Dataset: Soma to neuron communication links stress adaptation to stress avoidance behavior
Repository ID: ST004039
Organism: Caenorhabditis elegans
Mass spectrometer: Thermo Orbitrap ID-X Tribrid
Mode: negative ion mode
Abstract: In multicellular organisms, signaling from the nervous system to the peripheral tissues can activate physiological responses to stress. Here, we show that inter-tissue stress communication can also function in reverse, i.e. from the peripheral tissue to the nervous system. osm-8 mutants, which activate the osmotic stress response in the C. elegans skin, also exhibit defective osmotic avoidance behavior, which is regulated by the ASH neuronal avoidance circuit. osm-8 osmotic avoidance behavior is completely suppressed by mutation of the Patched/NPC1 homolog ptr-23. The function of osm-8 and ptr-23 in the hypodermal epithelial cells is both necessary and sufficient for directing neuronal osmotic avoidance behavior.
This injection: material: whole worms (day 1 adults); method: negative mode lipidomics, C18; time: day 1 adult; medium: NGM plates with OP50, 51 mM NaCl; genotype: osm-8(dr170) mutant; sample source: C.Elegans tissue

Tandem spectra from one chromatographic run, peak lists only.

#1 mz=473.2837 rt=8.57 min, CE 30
| m/z | rel. int. |
|---|---|
| 59.014 | 354 |
| 87.009 | 187 |
| 169.166 | 60 |
| 473.283 | 999 |

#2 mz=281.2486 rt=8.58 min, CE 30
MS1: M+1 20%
| m/z | rel. int. |
|---|---|
| 281.249 | 999 |

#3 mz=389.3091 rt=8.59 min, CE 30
| m/z | rel. int. |
|---|---|
| 52.817 | 56 |
| 59.014 | 999 |
| 82.302 | 59 |
| 150.541 | 51 |
| 195.976 | 60 |
| 328.085 | 52 |

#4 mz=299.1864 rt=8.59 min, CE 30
| m/z | rel. int. |
|---|---|
| 59.014 | 807 |
| 87.009 | 657 |
| 217.004 | 682 |
| 299.189 | 999 |

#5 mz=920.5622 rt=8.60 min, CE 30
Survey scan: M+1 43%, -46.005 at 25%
| m/z | rel. int. |
|---|---|
| 141.017 | 999 |
| 156.072 | 97 |
| 383.020 | 100 |
| 461.526 | 86 |
| 713.390 | 110 |

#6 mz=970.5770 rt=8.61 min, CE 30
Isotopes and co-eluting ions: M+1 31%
| m/z | rel. int. |
|---|---|
| 141.017 | 999 |
| 580.723 | 131 |
| 614.691 | 113 |
| 659.693 | 121 |
| 925.308 | 125 |

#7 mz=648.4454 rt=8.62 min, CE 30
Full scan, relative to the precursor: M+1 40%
| m/z | rel. int. |
|---|---|
| 99.009 | 999 |
| 141.010 | 48 |
| 174.151 | 51 |
| 181.011 | 154 |
| 243.991 | 48 |
| 247.957 | 47 |
| 282.169 | 109 |
| 648.443 | 177 |

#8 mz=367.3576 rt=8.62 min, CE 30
| m/z | rel. int. |
|---|---|
| 52.899 | 210 |
| 86.011 | 246 |
| 104.102 | 232 |
| 206.061 | 209 |
| 367.359 | 999 |

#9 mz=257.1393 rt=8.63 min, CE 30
| m/z | rel. int. |
|---|---|
| 59.014 | 650 |
| 87.009 | 500 |
| 87.045 | 341 |
| 153.092 | 326 |
| 213.148 | 417 |
| 257.141 | 999 |

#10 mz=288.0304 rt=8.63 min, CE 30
| m/z | rel. int. |
|---|---|
| 59.014 | 999 |
| 101.009 | 19 |
| 162.882 | 20 |
| 185.964 | 66 |
| 203.972 | 112 |
| 227.973 | 134 |
| 228.980 | 49 |

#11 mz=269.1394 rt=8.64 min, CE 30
| m/z | rel. int. |
|---|---|
| 143.070 | 999 |

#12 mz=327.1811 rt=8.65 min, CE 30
| m/z | rel. int. |
|---|---|
| 59.014 | 999 |

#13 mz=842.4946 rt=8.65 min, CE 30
| m/z | rel. int. |
|---|---|
| 120.144 | 465 |
| 125.120 | 495 |
| 279.232 | 999 |
| 301.221 | 977 |
| 529.888 | 569 |
| 626.553 | 475 |

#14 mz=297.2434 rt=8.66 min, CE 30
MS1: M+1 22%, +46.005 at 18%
| m/z | rel. int. |
|---|---|
| 226.843 | 42 |
| 297.244 | 999 |

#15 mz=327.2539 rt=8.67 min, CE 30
| m/z | rel. int. |
|---|---|
| 51.073 | 170 |
| 59.014 | 453 |
| 87.009 | 243 |
| 258.025 | 152 |
| 262.155 | 149 |
| 309.245 | 172 |
| 327.256 | 999 |

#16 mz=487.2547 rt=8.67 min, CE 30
| m/z | rel. int. |
|---|---|
| 59.014 | 999 |
| 82.254 | 362 |
| 96.209 | 359 |
| 102.547 | 448 |
| 114.499 | 360 |
| 123.352 | 354 |
| 264.222 | 450 |
| 264.410 | 410 |
| 396.805 | 423 |

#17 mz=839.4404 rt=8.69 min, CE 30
| m/z | rel. int. |
|---|---|
| 168.044 | 67 |
| 200.167 | 26 |
| 224.070 | 38 |
| 231.213 | 37 |
| 253.218 | 63 |
| 254.222 | 28 |
| 267.233 | 52 |
| 275.202 | 999 |
| 276.205 | 414 |
| 277.217 | 123 |
| 278.221 | 62 |
| 279.233 | 143 |
| 281.248 | 718 |
| 281.285 | 47 |
| 282.253 | 285 |
| 289.217 | 32 |
| 290.304 | 29 |
| 301.166 | 571 |
| 301.207 | 45 |
| 302.171 | 40 |
| 303.234 | 35 |
| 500.276 | 33 |
| 506.328 | 53 |
| 507.327 | 37 |
| 569.463 | 30 |
| 757.503 | 77 |
| 764.523 | 82 |
| 765.521 | 335 |

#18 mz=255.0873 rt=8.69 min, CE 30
| m/z | rel. int. |
|---|---|
| 173.046 | 684 |
| 255.088 | 999 |

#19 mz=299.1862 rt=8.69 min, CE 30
| m/z | rel. int. |
|---|---|
| 59.014 | 460 |
| 69.916 | 313 |
| 87.009 | 399 |
| 217.003 | 711 |
| 226.905 | 288 |
| 241.986 | 313 |
| 299.190 | 999 |

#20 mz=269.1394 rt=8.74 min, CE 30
| m/z | rel. int. |
|---|---|
| 244.230 | 999 |

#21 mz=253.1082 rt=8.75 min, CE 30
| m/z | rel. int. |
|---|---|
| 103.047 | 137 |
| 156.907 | 128 |
| 171.104 | 186 |
| 209.154 | 999 |

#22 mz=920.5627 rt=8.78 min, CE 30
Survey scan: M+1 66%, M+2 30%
| m/z | rel. int. |
|---|---|
| 141.017 | 999 |
| 141.132 | 96 |
| 250.413 | 92 |
| 305.310 | 94 |

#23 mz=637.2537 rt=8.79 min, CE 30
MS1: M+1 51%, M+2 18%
| m/z | rel. int. |
|---|---|
| 104.056 | 59 |
| 268.932 | 66 |
| 492.076 | 67 |
| 493.139 | 617 |
| 561.201 | 999 |
| 562.208 | 122 |
| 577.232 | 874 |

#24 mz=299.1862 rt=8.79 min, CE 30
| m/z | rel. int. |
|---|---|
| 59.014 | 877 |
| 87.009 | 786 |
| 217.004 | 897 |
| 260.093 | 255 |
| 299.190 | 999 |

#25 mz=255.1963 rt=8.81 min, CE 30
| m/z | rel. int. |
|---|---|
| 64.932 | 50 |
| 255.197 | 999 |

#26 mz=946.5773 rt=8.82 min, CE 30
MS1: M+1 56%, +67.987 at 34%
| m/z | rel. int. |
|---|---|
| 141.017 | 999 |
| 157.023 | 68 |
| 157.456 | 63 |
| 168.582 | 67 |

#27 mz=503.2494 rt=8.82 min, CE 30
| m/z | rel. int. |
|---|---|
| 59.014 | 999 |
| 65.064 | 305 |
| 87.009 | 434 |
| 113.061 | 505 |
| 178.951 | 292 |
| 307.914 | 283 |

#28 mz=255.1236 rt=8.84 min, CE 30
| m/z | rel. int. |
|---|---|
| 173.045 | 853 |
| 255.124 | 999 |

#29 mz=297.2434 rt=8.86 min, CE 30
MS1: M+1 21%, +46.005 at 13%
| m/z | rel. int. |
|---|---|
| 297.174 | 42 |
| 297.207 | 59 |
| 297.243 | 999 |
| 297.280 | 106 |

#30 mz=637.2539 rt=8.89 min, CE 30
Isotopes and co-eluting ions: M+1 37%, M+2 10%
| m/z | rel. int. |
|---|---|
| 76.000 | 109 |
| 87.989 | 120 |
| 109.970 | 101 |
| 166.802 | 100 |
| 437.384 | 111 |
| 493.138 | 591 |
| 561.204 | 999 |
| 577.233 | 847 |
| 578.229 | 198 |

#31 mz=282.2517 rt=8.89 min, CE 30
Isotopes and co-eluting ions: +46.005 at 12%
| m/z | rel. int. |
|---|---|
| 129.871 | 61 |
| 135.858 | 64 |
| 183.843 | 63 |
| 282.252 | 999 |

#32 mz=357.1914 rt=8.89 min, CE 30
| m/z | rel. int. |
|---|---|
| 59.014 | 999 |
| 61.887 | 270 |
| 87.009 | 525 |
| 122.067 | 305 |
| 357.189 | 643 |

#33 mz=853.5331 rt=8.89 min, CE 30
| m/z | rel. int. |
|---|---|
| 203.180 | 136 |
| 257.226 | 194 |
| 258.232 | 131 |
| 267.233 | 570 |
| 268.239 | 657 |
| 269.241 | 363 |
| 301.217 | 867 |
| 302.220 | 999 |
| 303.224 | 672 |
| 304.227 | 255 |
| 492.990 | 131 |
| 662.671 | 125 |
| 778.535 | 158 |
| 779.533 | 492 |

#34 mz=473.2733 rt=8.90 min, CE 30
| m/z | rel. int. |
|---|---|
| 59.014 | 999 |
| 64.043 | 110 |
| 87.009 | 138 |
| 458.843 | 130 |

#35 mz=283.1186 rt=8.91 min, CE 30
| m/z | rel. int. |
|---|---|
| 83.050 | 999 |

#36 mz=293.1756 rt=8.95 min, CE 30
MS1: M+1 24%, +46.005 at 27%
| m/z | rel. int. |
|---|---|
| 193.159 | 999 |
| 221.976 | 420 |
| 228.930 | 461 |
| 249.184 | 606 |
| 293.173 | 592 |

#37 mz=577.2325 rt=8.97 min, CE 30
| m/z | rel. int. |
|---|---|
| 72.897 | 141 |
| 72.903 | 134 |
| 184.936 | 153 |
| 222.104 | 145 |
| 244.188 | 147 |
| 361.130 | 158 |
| 430.386 | 148 |
| 493.139 | 846 |
| 561.203 | 999 |
| 562.206 | 200 |
| 577.233 | 559 |

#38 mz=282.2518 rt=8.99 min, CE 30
| m/z | rel. int. |
|---|---|
| 59.484 | 60 |
| 85.614 | 65 |
| 247.071 | 61 |
| 258.693 | 62 |
| 282.252 | 999 |

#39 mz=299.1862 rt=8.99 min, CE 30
| m/z | rel. int. |
|---|---|
| 59.014 | 999 |
| 87.009 | 636 |
| 176.782 | 339 |
| 217.003 | 942 |
| 234.138 | 298 |
| 287.358 | 262 |
| 299.190 | 855 |

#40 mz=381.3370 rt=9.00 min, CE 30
| m/z | rel. int. |
|---|---|
| 54.904 | 199 |
| 61.989 | 219 |
| 63.909 | 208 |
| 217.003 | 365 |
| 265.258 | 187 |
| 315.766 | 174 |
| 373.249 | 178 |
| 381.334 | 999 |

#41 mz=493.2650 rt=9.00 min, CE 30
| m/z | rel. int. |
|---|---|
| 59.014 | 999 |
| 61.988 | 555 |
| 76.978 | 528 |
| 97.066 | 448 |
| 219.087 | 429 |

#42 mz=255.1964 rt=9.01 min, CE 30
| m/z | rel. int. |
|---|---|
| 218.874 | 57 |
| 255.197 | 999 |

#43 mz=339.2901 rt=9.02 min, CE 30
| m/z | rel. int. |
|---|---|
| 177.280 | 109 |
| 339.290 | 999 |

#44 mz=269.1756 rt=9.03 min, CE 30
| m/z | rel. int. |
|---|---|
| 251.164 | 466 |
| 269.177 | 999 |

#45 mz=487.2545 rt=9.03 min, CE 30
| m/z | rel. int. |
|---|---|
| 59.014 | 999 |
| 84.041 | 389 |
| 90.081 | 417 |
| 104.907 | 544 |
| 151.112 | 456 |
| 185.872 | 437 |
| 193.015 | 408 |

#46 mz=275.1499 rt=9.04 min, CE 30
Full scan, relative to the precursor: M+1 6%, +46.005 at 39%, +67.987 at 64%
| m/z | rel. int. |
|---|---|
| 59.014 | 785 |
| 71.014 | 297 |
| 87.009 | 296 |
| 97.067 | 325 |
| 114.131 | 306 |
| 131.947 | 283 |
| 143.072 | 487 |
| 174.217 | 302 |
| 247.726 | 269 |
| 275.153 | 999 |

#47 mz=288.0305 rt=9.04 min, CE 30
| m/z | rel. int. |
|---|---|
| 59.014 | 999 |
| 83.113 | 23 |
| 150.982 | 28 |
| 185.963 | 58 |
| 200.945 | 22 |
| 203.973 | 115 |
| 227.973 | 160 |
| 228.983 | 35 |

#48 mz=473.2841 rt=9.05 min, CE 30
| m/z | rel. int. |
|---|---|
| 59.014 | 351 |
| 87.009 | 105 |
| 112.985 | 84 |
| 473.282 | 999 |

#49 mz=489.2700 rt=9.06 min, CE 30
| m/z | rel. int. |
|---|---|
| 59.014 | 999 |
| 61.989 | 411 |
| 87.009 | 558 |
| 97.066 | 486 |
| 131.156 | 409 |
| 457.358 | 519 |
| 489.276 | 772 |

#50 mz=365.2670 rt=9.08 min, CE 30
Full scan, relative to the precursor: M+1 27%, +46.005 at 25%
| m/z | rel. int. |
|---|---|
| 59.014 | 223 |
| 207.203 | 184 |
| 220.864 | 186 |
| 283.265 | 999 |

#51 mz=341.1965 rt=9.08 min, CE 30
| m/z | rel. int. |
|---|---|
| 59.014 | 999 |
| 192.041 | 662 |
| 324.132 | 730 |
